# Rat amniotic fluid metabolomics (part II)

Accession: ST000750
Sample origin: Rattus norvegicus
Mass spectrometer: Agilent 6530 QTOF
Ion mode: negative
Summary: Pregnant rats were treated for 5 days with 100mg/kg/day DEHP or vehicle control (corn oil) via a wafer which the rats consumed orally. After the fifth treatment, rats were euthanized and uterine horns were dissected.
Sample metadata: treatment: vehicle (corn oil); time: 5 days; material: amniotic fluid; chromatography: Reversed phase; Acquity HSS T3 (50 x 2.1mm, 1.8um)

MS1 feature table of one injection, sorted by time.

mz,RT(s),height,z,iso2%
240.052,296,1.1e3,-,-
128.035,297,9.9e2,-,-
300.107,299,2.0e3,-,-
256.956,299,1.1e3,-,-
290.077,300,9.7e2,-,-
304.914,301,1.2e3,-,-
137.023,301,9.7e2,-,-
383.085,301,1.0e3,-,-
315.096,302,4.1e3,1,-
377.068,302,1.0e3,-,-
157.011,303,2.3e3,-,-
230.103,303,3.9e3,1,-
363.073,304,1.7e3,-,-
248.960,305,1.7e3,-,-
191.021,306,1.0e3,-,-
232.916,307,1.6e3,-,-
178.977,308,1.5e3,-,-
197.027,308,1.1e3,-,-
252.085,310,1.1e3,-,-
263.105,310,1.1e3,-,-
235.925,311,9.9e2,-,-
202.072,313,1.7e3,-,-
215.031,313,9.8e2,-,-
261.103,314,3.0e3,1,-
207.051,314,1.2e3,-,-
249.051,315,3.5e3,1,-
402.971,316,1.2e3,-,-
190.929,316,1.0e3,-,-
196.998,316,3.6e3,-,-
222.015,317,1.1e3,-,-
273.013,317,2.6e3,-,-
359.034,317,1.6e3,1,-
207.047,317,1.0e3,-,-
334.983,318,2.7e3,1,-
256.965,318,2.0e3,-,-
178.974,322,1.5e3,-,-
161.046,323,1.3e3,-,-
242.011,324,1.0e3,-,-
197.025,327,1.1e3,-,-
248.113,327,2.7e3,-,-
199.057,328,1.7e3,-,-
207.930,328,1.2e3,-,-
191.020,329,1.2e3,-,-
175.959,329,1.0e3,-,-
178.976,331,1.3e3,-,-
280.966,331,1.3e3,-,-
448.946,331,9.6e2,-,-
299.076,334,1.2e3,-,-
207.050,335,1.1e3,-,-
157.012,335,2.0e3,-,-
260.053,336,2.6e3,-,-
336.072,336,1.1e3,-,-
304.916,337,1.2e3,-,-
250.026,337,1.2e3,-,-
151.040,338,2.1e3,-,-
299.079,338,1.4e3,-,-
479.114,338,1.8e3,1,-
146.982,338,1.4e3,-,-
166.924,339,1.7e3,-,-
197.024,341,1.3e3,-,-
197.026,341,1.2e3,-,-
309.136,346,1.0e3,-,-
188.092,347,4.7e3,1,-
332.125,347,3.0e3,1,-
305.080,353,1.1e3,-,-
248.961,355,1.7e3,-,-
253.035,355,1.0e3,-,-
336.073,355,2.1e3,1,-
170.943,356,1.1e3,-,-
158.081,357,1.3e3,-,-
207.931,359,1.1e3,-,-
102.957,360,3.0e3,-,-
215.033,364,1.2e3,-,-
285.130,365,1.1e3,-,-
285.132,366,1.3e3,-,-
282.098,366,1.2e3,-,-
267.047,366,9.6e2,-,-
191.024,367,2.1e3,-,-
189.030,367,3.7e3,-,-
261.030,368,1.9e3,-,-
243.084,368,9.8e2,-,-
253.022,371,1.2e3,-,-
311.069,376,1.7e3,-,-
279.058,376,1.6e3,-,-
231.077,377,1.1e3,-,-
164.928,378,4.5e3,-,-
158.082,378,3.3e3,-,-
191.023,378,1.6e3,-,-
132.075,379,2.2e3,-,-
397.105,379,1.4e3,-,-
261.029,379,1.3e3,-,-
189.030,380,2.7e3,-,-
191.027,381,1.5e3,-,-
199.058,381,4.8e3,1,-
429.116,382,1.9e3,1,-
248.963,384,1.5e3,-,-
215.033,385,1.1e3,-,-
317.076,386,2.3e3,-,-
190.050,388,1.5e3,-,-
307.046,388,1.1e3,-,-
191.024,389,9.8e2,-,-
130.963,390,1.4e3,-,-
207.930,390,1.1e3,-,-
215.034,391,1.0e3,-,-
197.023,391,1.0e3,-,-
338.088,392,2.1e3,-,-
178.975,393,1.6e3,-,-
170.944,393,1.0e3,-,-
189.043,394,9.8e2,-,-
283.132,395,2.5e3,1,-
381.111,396,1.9e3,-,-
413.122,396,3.0e3,1,-
403.095,396,1.1e3,-,-
283.083,399,2.1e3,-,-
230.955,399,1.1e3,-,-
232.916,401,1.8e3,-,-
207.931,401,1.2e3,-,-
273.091,403,1.9e3,-,-
180.973,405,3.1e3,-,-
215.031,405,1.0e3,-,-
248.960,407,1.8e3,-,-
172.098,408,3.9e3,1,-
256.954,408,1.1e3,-,-
372.902,408,1.0e3,-,-
175.050,410,1.3e3,-,-
197.023,411,1.2e3,-,-
310.931,413,2.7e3,-,-
190.928,413,1.2e3,-,-
207.050,413,1.0e3,-,-
215.034,413,1.0e3,-,-
178.975,414,1.7e3,-,-
192.067,414,2.9e3,-,-
146.982,416,1.2e3,-,-
175.960,416,9.7e2,-,-
300.901,417,1.0e3,-,-
199.013,418,1.6e3,-,-
130.963,419,1.4e3,-,-
215.032,419,1.3e3,-,-
136.863,419,9.9e2,-,-
138.020,420,1.3e3,-,-
233.042,421,3.6e3,1,-
268.066,421,1.9e3,-,-
223.014,422,1.7e3,-,-
130.961,422,1.3e3,-,-
211.061,424,1.2e3,-,-
248.961,426,1.8e3,-,-
240.085,430,1.7e3,-,-
232.916,430,1.7e3,-,-
130.963,432,1.2e3,-,-
191.022,436,1.0e3,-,-
178.977,437,1.5e3,-,-
104.954,438,1.1e3,-,-
197.023,438,1.0e3,-,-
242.943,439,5.3e3,-,-
190.928,440,1.2e3,-,-
285.170,441,1.7e3,-,-
457.116,442,1.5e3,1,-
204.066,443,4.7e3,1,-
272.054,443,1.0e3,-,-
403.094,444,1.8e3,1,43
429.086,445,1.6e3,1,-
435.104,445,1.4e3,1,-
235.925,447,1.1e3,-,-
222.990,447,1.1e3,-,-
233.021,448,1.6e3,-,-
165.033,449,5.0e3,1,-
230.955,449,1.2e3,-,-
178.976,453,1.7e3,-,-
197.025,453,9.9e2,-,-
92.928,454,1.0e3,-,-
569.184,456,2.6e3,1,-
559.156,457,4.8e3,1,30
421.136,457,2.3e3,-,-
375.131,457,1.8e3,-,-
411.106,457,1.1e3,-,-
181.015,459,1.3e3,-,-
256.954,460,1.2e3,-,-
374.222,461,5.2e3,1,33
207.082,462,1.9e3,-,-
274.071,462,1.8e3,-,-
197.022,463,1.0e3,-,-
161.046,465,1.3e3,-,-
215.032,465,1.1e3,-,-
304.914,465,1.7e3,-,-
134.865,476,2.3e3,-,-
245.093,477,1.8e3,-,-
256.952,480,1.1e3,-,-
235.925,482,1.1e3,-,-
300.902,486,1.0e3,-,-
248.961,486,1.9e3,-,-
207.931,486,1.5e3,-,-
232.915,487,1.9e3,-,-
300.902,488,1.2e3,-,-
269.009,488,5.5e3,1,-
258.981,488,2.0e3,-,-
178.976,488,2.0e3,-,-
361.036,489,2.4e3,1,-
138.027,489,1.7e3,-,-
297.038,490,1.7e3,-,-
330.980,490,1.2e3,-,-
391.136,491,2.2e3,1,-
194.983,491,2.0e3,-,-
205.012,493,2.7e3,-,-
270.096,495,1.2e3,-,-
136.863,495,1.1e3,-,-
190.928,496,1.2e3,-,-
173.082,497,2.6e3,-,-
178.978,498,1.7e3,-,-
130.963,499,1.3e3,-,-
744.372,501,5.3e3,2,-
221.947,501,1.2e3,-,-
755.360,501,1.4e3,2,-
171.066,502,1.2e3,-,-
232.916,503,1.3e3,-,-
197.022,503,9.8e2,-,-
378.918,504,1.1e3,-,-
304.912,505,1.4e3,-,-
235.925,506,1.2e3,-,-
488.226,507,2.1e3,-,-
456.199,507,2.2e3,-,-
549.097,508,1.9e3,-,-
611.067,508,1.6e3,-,-
471.076,508,3.6e3,-,-
533.055,508,1.3e3,-,-
473.076,508,1.1e3,-,-
544.082,508,1.1e3,-,-
461.052,508,9.7e2,-,-
405.091,509,4.6e3,1,-
844.219,509,1.9e3,-,-
441.122,510,1.9e3,1,-
756.330,510,1.1e3,-,-
739.230,510,1.0e3,-,-
491.063,510,1.5e3,-,-
779.243,510,1.5e3,1,-
221.134,510,1.1e3,-,-
788.360,510,9.8e2,-,-
894.312,511,3.6e3,2,-
569.146,511,3.5e3,1,17
693.624,511,2.9e3,-,-
443.105,511,2.0e3,-,-
831.229,511,2.0e3,-,-
547.162,511,1.7e3,1,-
832.220,511,1.3e3,-,-
744.244,511,1.3e3,2,-
791.201,511,1.2e3,1,-
239.144,511,5.5e3,1,-
391.140,511,5.1e3,1,-
505.976,511,2.7e3,1,94
710.251,511,1.7e3,2,-
347.305,511,1.6e3,-,-
755.249,511,1.5e3,-,-
435.165,512,1.9e3,1,-
445.063,512,1.8e3,-,-
143.086,512,1.5e3,-,-
774.209,512,1.0e3,-,-
283.134,512,2.0e3,-,-
491.060,512,1.4e3,1,-
459.123,512,1.1e3,-,-
790.195,512,1.0e3,-,-
765.202,513,1.3e3,1,46
876.157,513,1.1e3,1,47
473.004,513,1.0e3,-,-
843.216,513,4.1e3,-,-
782.244,513,3.5e3,1,-
771.218,513,2.7e3,1,60
415.127,513,2.2e3,-,-
465.067,514,2.7e3,1,38
849.229,514,1.5e3,1,-
911.200,514,1.4e3,1,-
543.079,514,4.7e3,1,-
549.095,514,1.7e3,1,-
479.109,514,1.2e3,-,-
611.068,515,1.8e3,-,-
533.053,515,1.4e3,-,-
471.079,515,4.0e3,1,32
679.052,515,1.0e3,-,-
157.010,517,1.0e3,-,-
269.009,517,1.3e3,-,-
178.976,520,1.8e3,-,-
145.087,523,1.1e3,-,-
304.080,524,2.4e3,1,-
300.902,525,9.9e2,-,-
197.021,525,1.2e3,-,-
359.124,527,1.0e3,-,-
130.963,531,1.2e3,-,-
221.946,532,1.1e3,-,-
285.171,533,1.3e3,-,-
535.067,535,1.1e3,-,-
551.111,535,1.2e3,1,-
393.155,535,1.1e3,-,-
483.125,536,5.6e3,1,-
477.108,536,5.3e3,1,-
717.289,536,4.1e3,1,-
473.096,536,3.0e3,1,37
545.095,536,2.7e3,1,-
785.277,536,1.9e3,1,-
613.085,536,1.3e3,-,-
467.080,536,1.4e3,-,-
613.080,536,1.2e3,-,-
232.915,538,1.7e3,-,-
130.960,538,1.0e3,-,-
235.925,543,1.3e3,-,-
175.960,543,1.0e3,-,-
161.045,544,1.2e3,-,-
207.051,546,1.0e3,-,-
178.973,548,1.7e3,-,-
130.959,549,1.2e3,-,-
363.181,550,1.1e3,-,-
285.040,552,1.4e3,-,-
197.022,552,1.0e3,-,-
157.011,554,1.5e3,-,-
207.931,554,1.4e3,-,-
215.032,555,1.2e3,-,-
365.086,556,3.7e3,-,-
427.055,557,1.3e3,-,-
355.056,557,1.2e3,-,-
92.928,557,1.3e3,-,-
178.975,561,1.8e3,-,-
300.902,565,1.2e3,-,-
207.932,566,1.6e3,-,-
178.973,566,1.4e3,-,-
210.041,569,1.1e3,-,-
347.148,570,1.0e3,-,-
202.091,573,1.1e3,-,-
207.931,574,1.3e3,-,-
130.961,578,1.4e3,-,-
136.863,581,1.0e3,-,-
197.022,587,1.1e3,-,-
248.961,588,1.8e3,-,-
300.904,589,1.2e3,-,-
239.904,589,9.8e2,-,-
256.954,593,1.0e3,-,-
130.961,594,1.3e3,-,-
493.205,595,1.0e3,-,-
483.176,595,1.7e3,-,-
178.975,595,1.7e3,-,-
485.175,596,1.2e3,-,-
325.178,597,1.3e3,-,-
335.207,598,1.3e3,-,-
497.336,599,9.8e2,-,-
159.102,602,1.0e3,-,-
221.944,603,1.2e3,-,-
372.901,603,9.8e2,-,-
232.914,606,1.7e3,-,-
145.087,607,1.5e3,-,-
175.959,608,1.2e3,-,-
160.841,609,1.2e3,-,-
197.022,610,1.1e3,-,-
178.973,620,1.7e3,-,-
239.903,622,1.1e3,-,-
232.915,623,2.0e3,-,-
210.040,623,4.0e3,1,-
868.393,624,2.6e3,2,-
378.918,624,1.2e3,-,-
377.069,628,1.1e3,-,-
267.123,633,1.0e3,-,-
161.045,635,1.3e3,-,-
207.931,636,1.6e3,-,-
152.979,636,9.9e2,-,-
197.024,637,9.7e2,-,-
300.902,637,1.1e3,-,-
178.976,639,1.7e3,-,-
256.955,640,1.1e3,-,-
230.955,640,1.1e3,-,-
265.851,640,9.7e2,-,-
317.115,641,1.6e3,-,-
363.180,645,1.5e3,-,-
209.078,647,2.3e3,-,-
130.961,647,1.6e3,-,-
378.918,650,1.2e3,-,-
230.957,650,1.1e3,-,-
136.863,650,1.1e3,-,-
239.903,653,9.6e2,-,-
110.976,656,1.1e3,-,-
130.959,657,1.6e3,-,-
300.902,659,1.1e3,-,-
265.853,659,1.0e3,-,-
130.955,660,1.4e3,-,-
130.960,663,1.4e3,-,-
207.836,663,1.2e3,-,-
145.930,664,1.1e3,-,-
171.102,666,3.0e3,1,-
146.937,666,1.0e3,-,-
255.820,669,1.0e3,-,-
373.130,670,1.4e3,-,-
238.931,671,1.1e3,-,-
372.901,673,1.1e3,-,-
140.986,674,4.3e3,-,-
197.021,675,1.0e3,-,-
256.955,676,9.8e2,-,-
146.937,680,1.0e3,-,-
238.931,681,9.7e2,-,-
178.975,682,2.0e3,-,-
175.959,686,1.1e3,-,-
207.932,689,1.2e3,-,-
215.868,690,1.0e3,-,-
265.851,691,1.0e3,-,-
224.062,692,9.9e2,-,-
600.390,692,3.6e3,1,45
378.916,692,9.8e2,-,-
